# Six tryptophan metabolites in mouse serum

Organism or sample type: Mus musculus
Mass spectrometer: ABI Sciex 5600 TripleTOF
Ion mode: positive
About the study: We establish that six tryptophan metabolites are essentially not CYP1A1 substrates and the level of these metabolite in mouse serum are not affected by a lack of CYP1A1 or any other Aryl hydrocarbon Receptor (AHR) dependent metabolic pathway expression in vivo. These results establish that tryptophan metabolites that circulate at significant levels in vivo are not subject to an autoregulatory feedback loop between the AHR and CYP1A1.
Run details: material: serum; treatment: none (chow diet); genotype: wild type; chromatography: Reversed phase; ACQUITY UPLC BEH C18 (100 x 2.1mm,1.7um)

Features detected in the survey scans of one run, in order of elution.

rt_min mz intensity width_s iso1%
14.38 502.8043 9.1e3 13 -
14.38 524.2964 8.9e3 8 -
14.38 562.8323 6.8e3 10 -
14.38 478.3265 6.1e3 18 40
14.38 563.8996 3.8e3 8 -
14.38 276.6325 2.9e3 10 -
14.38 698.4576 1.7e3 16 -
14.42 521.3346 3.4e3 16 -
14.42 927.6147 2.4e3 13 -
14.42 559.3718 2.4e3 21 -
14.42 720.4701 2.0e3 16 -
14.46 767.5525 4.0e3 18 -
14.46 762.5772 3.0e3 28 -
14.46 684.9587 1.9e3 10 -
14.46 726.5462 1.6e3 23 -
14.46 665.9393 1.4e3 16 -
14.51 758.5661 5.6e5 85 -
14.51 832.5801 1.6e4 65 58
14.51 704.5740 1.3e4 44 -
14.51 804.5457 6.2e3 16 76
14.51 756.1554 3.7e3 49 -
14.51 764.5236 3.2e3 44 -
14.51 570.3616 2.6e3 8 -
14.51 791.5632 2.6e3 41 -
14.51 665.4236 2.4e3 8 -
14.51 790.5817 2.3e3 21 -
14.51 792.7041 1.8e3 23 -
14.51 609.4647 1.4e3 16 -
14.55 408.2503 2.1e3 10 -
14.55 823.6035 1.8e3 13 -
14.59 759.5694 7.8e5 13 -
14.59 480.3075 2.1e4 16 -
14.59 668.4208 3.1e3 10 94
14.59 822.5900 2.4e3 73 -
14.59 541.3666 1.8e3 13 -
14.59 802.5267 1.7e3 31 -
14.59 502.2896 1.5e3 10 -
14.63 522.3531 1.2e6 10 36
14.63 544.3354 5.7e4 10 29
14.63 528.9839 7.8e3 10 -
14.63 289.6399 6.9e3 10 -
14.63 590.5170 6.2e3 16 -
14.63 290.6377 3.7e3 10 -
14.63 861.6638 3.3e3 18 -
14.63 748.5159 1.9e3 18 -
14.63 821.5795 1.5e3 18 -
14.63 526.3780 1.4e3 23 -
14.68 641.4278 2.2e3 16 -
14.68 676.4518 2.0e3 18 -
14.68 652.4439 1.5e3 23 -
14.72 343.2843 8.2e3 47 36
14.72 504.3425 5.1e3 16 -
14.72 705.5773 4.5e3 44 -
14.72 548.3587 3.7e3 18 -
14.72 608.4620 3.3e3 31 -
14.72 662.9434 1.9e3 23 -
14.72 812.5915 1.7e3 34 -
14.72 822.5418 1.6e3 62 -
14.72 750.5440 1.5e3 21 -
14.72 812.5134 1.5e3 31 -
14.76 703.5713 3.0e4 49 -
14.76 795.6026 3.3e3 26 -
14.76 725.5538 3.0e3 52 47
14.76 787.5857 2.4e3 26 -
14.76 781.0500 2.0e3 18 -
14.76 675.5367 2.0e3 44 -
14.81 769.5578 2.2e3 26 87
14.81 399.2625 2.2e3 23 -
14.81 621.3984 2.2e3 13 67
14.81 284.2936 1.7e3 10 -
14.81 644.4139 1.5e3 21 -
14.81 692.4632 1.3e3 16 -
14.85 691.9707 2.3e3 18 -
14.85 786.5302 1.7e3 23 -
14.85 867.6456 1.6e3 8 -
14.85 479.3319 1.4e3 13 -
14.89 408.2488 1.9e3 26 -
14.89 618.9188 1.7e3 23 -
14.89 577.4016 1.5e3 10 -
14.94 549.3727 1.7e4 8 -
14.94 782.0663 2.8e3 16 -
14.94 599.3839 1.7e3 16 77
14.94 706.5842 1.7e3 26 -
14.94 788.0237 1.5e3 16 -
14.94 811.5228 1.4e3 21 -
14.98 464.3111 2.9e3 13 -
14.98 410.7550 1.9e3 21 -
14.98 574.8960 1.7e3 16 -
14.98 678.4325 1.5e3 21 -
14.98 810.5258 1.3e3 23 -
15.02 510.3534 1.5e5 10 32
15.02 508.3744 2.4e4 10 -
15.02 532.3347 1.5e4 13 25
15.02 733.5530 4.2e3 49 -
15.02 672.4382 2.7e3 10 72
15.02 398.7607 2.4e3 137 -
15.02 468.3071 2.1e3 18 -
15.02 798.5246 2.0e3 34 -
15.02 757.1571 1.9e3 44 -
15.02 744.5851 1.8e3 23 -
15.02 874.5696 1.6e3 41 -
15.02 596.9093 1.4e3 21 -
15.07 760.5712 1.6e5 10 -
15.07 793.5857 2.4e3 8 -
15.07 854.5641 2.2e3 52 -
15.07 719.5652 1.9e3 31 -
15.07 704.4434 1.6e3 41 -
15.11 669.9504 2.2e3 21 82
15.11 757.5603 2.1e3 21 -
15.11 742.5727 1.9e3 16 -
15.11 622.4011 1.7e3 18 -
15.11 747.5687 1.7e3 34 -
15.11 623.5037 1.7e3 16 -
15.11 797.5836 1.5e3 34 -
15.11 821.5787 1.4e3 41 -
15.11 577.3691 1.3e3 23 -
15.15 780.5475 4.7e4 47 42
15.15 732.5496 6.8e3 101 -
15.15 265.2519 5.8e3 18 -
15.15 812.6021 3.1e3 16 -
15.15 423.2477 2.2e3 16 41
15.15 343.7845 2.1e3 21 51
15.15 866.5775 1.8e3 10 -
15.15 398.3388 1.6e3 23 -
15.15 796.5191 1.5e3 23 -
15.15 846.5518 1.4e3 21 -
15.15 532.3444 1.4e3 10 -
15.15 793.7136 1.3e3 49 -
15.20 283.2621 1.5e4 16 15
15.20 830.5622 7.3e3 67 59
15.20 766.5526 6.2e3 62 -
15.20 380.2095 2.8e3 21 -
15.20 790.6759 2.5e3 67 -
15.20 266.2537 2.0e3 10 -
15.20 836.5999 1.5e3 23 -
15.24 818.5964 3.8e3 18 47
15.24 734.5592 1.8e3 47 -
15.28 536.3684 7.5e3 10 38
15.28 764.5192 5.3e3 104 -
15.28 787.5901 3.7e3 62 -
15.28 744.5550 2.0e3 21 -
15.28 745.4769 1.6e3 16 -
15.28 648.4364 1.5e3 16 -
15.28 850.5868 1.5e3 16 -
15.28 794.0573 1.4e3 18 -
15.33 666.4320 3.6e3 10 -
15.37 770.5627 2.5e3 65 -
15.37 848.5503 2.0e3 18 -
15.37 756.1579 1.9e3 36 -
15.37 353.2677 1.4e3 8 -
15.41 765.5205 3.7e3 52 -
15.41 794.5648 3.3e3 34 -
15.41 815.6296 2.7e3 31 -
15.41 858.5967 1.8e3 18 -
15.41 824.6006 1.8e3 21 -
15.41 750.5453 1.8e3 23 -
15.41 816.5888 1.5e3 13 -
15.45 479.3265 1.6e3 39 -
15.50 524.3686 3.5e5 10 -
15.50 525.3722 2.8e5 10 6
15.50 546.3507 2.6e4 10 33
15.50 669.4274 2.3e3 10 -
15.50 681.4294 2.1e3 8 -
15.50 821.5911 1.4e3 23 -
15.54 742.5681 1.8e3 28 -
15.54 816.5696 1.6e3 28 -
15.58 820.5750 1.8e3 13 -
15.58 745.5904 1.4e3 18 -
15.58 791.6785 1.4e3 8 -
15.63 792.5792 4.2e3 21 -
15.63 748.5232 2.3e3 26 -
15.63 865.5234 2.2e3 49 -
15.63 310.3097 1.5e3 18 -
15.67 795.5882 1.9e3 34 -
15.67 746.5607 1.8e3 41 -
15.67 786.5180 1.4e3 34 -
15.71 790.5482 4.2e3 67 -
15.71 864.5496 2.2e3 10 -
15.71 420.7475 1.5e3 31 -
15.76 785.5836 5.0e4 75 -
15.76 429.3169 2.0e3 10 -
15.76 866.5785 1.8e3 57 -
15.76 812.0292 1.5e3 28 98
15.76 504.3416 1.5e3 39 -
15.76 411.7692 1.4e3 13 -
15.80 783.5692 2.6e5 16 -
15.84 311.1598 2.7e3 13 57
15.89 524.3683 1.8e6 10 45
15.89 546.3507 7.3e4 13 26
15.89 482.3220 2.9e4 10 22
15.89 522.7063 1.0e4 10 -
15.89 552.3294 1.0e4 10 -
15.89 553.3287 8.6e3 8 17
15.89 814.0083 8.6e3 8 93
15.89 592.6591 5.8e3 13 -
15.89 532.0250 3.4e3 8 -
15.93 531.0108 8.9e3 10 -
15.93 290.6480 5.0e3 13 33
15.93 291.6462 3.4e3 16 -
15.93 794.5972 2.8e3 39 -
